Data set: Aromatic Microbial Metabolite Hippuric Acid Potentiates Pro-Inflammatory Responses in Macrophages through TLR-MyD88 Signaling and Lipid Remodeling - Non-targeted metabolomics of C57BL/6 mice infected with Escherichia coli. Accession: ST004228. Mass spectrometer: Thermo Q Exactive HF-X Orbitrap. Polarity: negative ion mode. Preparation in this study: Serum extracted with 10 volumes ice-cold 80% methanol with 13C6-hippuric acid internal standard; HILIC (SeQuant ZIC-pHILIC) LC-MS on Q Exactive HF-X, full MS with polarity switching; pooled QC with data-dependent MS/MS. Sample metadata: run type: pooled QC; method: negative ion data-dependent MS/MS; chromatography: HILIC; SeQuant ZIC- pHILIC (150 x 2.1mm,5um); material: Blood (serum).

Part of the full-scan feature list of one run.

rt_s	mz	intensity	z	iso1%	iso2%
461	138.0196	2.0e6	-	-	-
461	124.0152	8.5e5	-	-	-
461	189.0031	4.9e5	-	-	-
462	93.0346	3.8e6	-	-	-
462	222.0985	2.3e6	-	-	-
462	168.0181	1.9e6	1	7	-
462	197.8081	1.5e6	-	-	-
462	195.8109	1.0e6	-	-	-
462	199.8052	6.9e5	-	-	-
462	336.0470	5.7e5	-	-	-
463	89.0245	3.6e6	-	-	-
464	157.1234	1.7e6	-	-	-
465	222.0985	2.8e6	1	7	-
465	231.1550	1.8e6	1	9	-
465	245.1145	6.5e5	-	-	-
465	240.0516	4.4e5	-	-	-
465	166.3947	4.3e5	-	-	-
465	167.6511	4.3e5	-	-	-
465	160.0980	4.2e5	-	-	-
465	165.0194	3.9e5	-	-	-
466	167.0265	3.4e5	-	-	-
466	154.0180	3.8e5	-	-	-
467	146.0822	3.4e5	-	-	-
468	230.0169	1.8e6	1	7	-
468	91.0221	1.7e6	-	-	-
468	165.0055	1.1e6	-	-	-
469	105.9894	3.1e6	-	-	-
469	166.0134	8.1e5	-	-	-
469	359.0485	4.7e5	-	-	-
469	341.1721	4.6e5	1	21	-
470	245.0434	2.0e6	1	7	-
470	117.9287	1.7e6	-	-	-
470	95.9802	1.1e6	-	-	-
470	182.0321	6.7e5	-	-	-
470	391.1550	5.6e5	-	-	-
470	163.0401	3.5e5	-	-	-
470	158.1187	3.5e5	-	-	-
471	190.0940	4.4e6	-	-	-
471	157.1234	1.8e6	-	-	-
471	383.1230	3.9e5	1	16	-
472	84.0091	2.6e6	-	-	-
474	93.0346	3.9e6	-	-	-
474	195.9059	2.5e6	-	-	-
474	91.0221	1.7e6	-	-	-
474	76.9701	1.3e6	-	-	-
474	236.0021	3.4e5	-	-	-
475	105.9894	3.2e6	-	-	-
475	138.0196	2.3e6	-	-	-
475	115.0764	1.2e6	-	-	-
475	196.9028	3.9e5	-	-	-
475	164.0388	6.1e5	-	-	-
476	196.0544	1.1e6	-	-	-
476	114.9341	1.1e6	-	-	-
476	174.9567	1.0e6	-	-	-
476	102.0560	7.9e5	-	-	-
476	360.0932	3.1e5	-	-	-
477	114.0309	9.5e5	-	-	-
477	97.0043	8.2e5	-	-	-
477	166.9937	5.9e5	-	-	-
478	117.9287	2.7e6	-	-	-
478	138.0197	2.2e6	-	-	-
478	91.0221	1.8e6	-	-	-
478	178.9034	1.1e6	-	-	-
478	220.0325	8.5e5	-	-	-
478	377.0025	5.6e5	-	-	-
478	315.0811	4.8e5	1	14	-
479	337.0631	9.2e5	1	8	-
479	299.0250	5.3e5	-	-	-
480	143.1078	1.7e6	-	-	-
480	368.1249	6.2e5	-	-	-
481	173.0932	1.0e6	-	-	-
481	399.0957	3.1e5	-	-	-
482	161.9137	1.2e6	-	-	-
482	385.1164	6.3e5	1	12	-
482	294.9765	5.5e5	-	-	-
482	115.9207	3.6e5	-	-	-
482	181.0719	4.0e6	1	5	-
482	138.0197	2.3e6	-	-	-
482	115.0765	1.3e6	-	-	-
482	75.0088	1.1e6	-	-	-
482	192.9115	9.0e5	-	-	-
482	332.1256	4.3e5	1	15	-
482	363.0233	3.8e5	-	-	-
483	166.0544	5.5e6	-	-	-
483	195.9059	3.1e6	1	8	3
483	84.0091	2.6e6	-	-	-
483	102.0561	1.7e6	1	4	-
483	118.9182	8.0e5	-	-	-
483	280.9973	4.2e5	-	-	-
485	173.0932	2.5e6	1	6	-
485	216.8540	1.1e6	-	-	-
485	147.0299	9.5e5	-	-	-
485	350.8609	7.2e5	1	24	13
485	294.8313	6.9e5	1	26	-
486	166.0544	5.9e6	-	-	-
486	272.8836	4.9e6	-	-	-
486	195.9059	3.3e6	-	-	-
486	192.9116	1.1e6	-	-	-
486	273.8834	9.7e5	1	10	6
486	235.9538	7.2e5	-	-	-
487	165.0405	1.8e6	-	-	-
487	96.9774	6.7e5	-	-	-
488	93.0346	3.6e6	-	-	-
489	254.0157	1.0e6	1	7	-
490	143.9156	1.0e6	-	-	-
490	172.9580	8.4e5	-	-	-
491	165.0406	2.6e6	-	-	-
491	138.0197	2.3e6	-	-	-
491	157.1235	1.6e6	-	-	-
491	308.0991	1.3e6	1	12	-
493	134.8947	5.3e6	-	-	-
493	96.9698	3.5e6	-	-	-
493	143.9157	1.4e6	-	-	-
493	215.0331	9.1e5	-	-	-
494	121.0295	1.4e6	-	-	-
494	101.0608	1.1e6	-	-	-
494	966.3533	4.6e5	-	-	-
494	966.6876	3.3e5	-	-	-
495	91.0221	1.8e6	-	-	-
495	143.1078	1.7e6	-	-	-
497	219.1757	3.4e6	-	-	-
497	966.4647	3.4e5	3	87	-
499	113.0245	3.9e6	-	-	-
499	157.1235	1.6e6	-	-	-
500	174.9568	1.2e6	-	-	-
500	178.9034	1.1e6	-	-	-
500	175.0249	1.0e6	-	-	-
500	85.9999	7.7e5	-	-	-
500	89.0245	5.5e6	-	-	-
501	71.0139	4.7e6	-	-	-
501	361.0078	1.4e6	1	8	-
501	360.0114	3.4e5	-	-	-
502	117.9287	3.6e6	-	-	-
502	124.0074	1.5e6	-	-	-
502	121.0296	1.4e6	-	-	-
502	76.9701	1.1e6	-	-	-
502	503.2119	3.5e5	1	22	-
503	288.1205	3.1e6	-	-	-
503	84.0092	3.0e6	-	-	-
503	87.0088	2.4e6	-	-	-
503	283.0301	2.0e6	-	-	-
503	174.9568	1.7e6	-	-	-
503	147.0300	1.7e6	-	-	-
503	118.0510	1.3e6	-	-	-
503	245.0128	7.7e5	1	9	-
503	463.0941	7.3e5	1	14	-
503	304.9780	7.1e5	-	-	-
503	416.1793	6.1e5	-	-	-
503	296.9665	5.9e5	-	-	-
503	282.0338	4.8e5	-	-	-
503	242.9604	3.4e5	-	-	-
503	521.0996	3.2e5	1	21	-
504	275.0236	7.6e5	1	10	30
504	273.0079	6.4e5	1	11	-
504	112.0166	3.9e5	-	-	-
505	134.8947	5.9e6	-	-	-
505	105.9895	3.8e6	-	-	-
505	261.9789	2.2e6	-	-	-
505	172.9580	1.8e6	-	-	-
505	136.8917	1.8e6	-	-	-
505	143.9157	1.7e6	-	-	-
505	167.0212	1.6e6	-	-	-
505	157.0368	1.6e6	-	-	-
505	424.0324	8.4e5	-	-	-
505	141.0170	6.7e5	-	-	-
505	99.9259	5.0e5	-	-	-
505	135.8948	4.7e5	-	-	-
505	153.0170	3.4e5	-	-	-
506	157.1235	1.7e6	-	-	-
506	79.9573	4.6e5	-	-	-
506	289.1239	4.2e5	-	-	-
506	426.1149	3.8e5	-	-	-
506	143.0350	3.2e6	-	-	-
506	279.9816	1.2e6	-	-	-
506	445.0834	5.3e5	1	18	-
506	83.0139	4.3e5	-	-	-
506	205.0355	3.1e5	-	-	-
507	161.0457	5.5e6	-	-	-
507	175.0249	2.3e6	1	7	-
507	96.9698	1.7e6	-	-	-
507	118.9269	1.1e6	-	-	-
508	298.1146	4.4e6	1	11	2
508	117.9287	3.8e6	1	9	-
508	119.0350	3.2e6	-	-	-
508	174.9568	1.8e6	-	-	-
508	147.0299	1.7e6	1	6	-
508	114.9341	1.7e6	-	-	-
508	546.1735	7.3e5	-	-	-
508	369.1099	6.6e5	-	-	-
508	276.9871	6.3e5	-	-	-
508	424.1152	5.7e5	-	-	-
508	193.0355	4.1e5	-	-	-
508	486.9999	3.8e5	-	-	-
508	296.9921	3.6e5	-	-	-
509	547.1698	2.8e6	1	17	5
509	425.1116	2.4e6	-	-	-
509	239.1153	1.8e6	1	11	-
509	206.0106	4.1e5	-	-	-
509	303.1252	3.8e5	-	-	-
510	335.0957	9.3e5	1	10	-
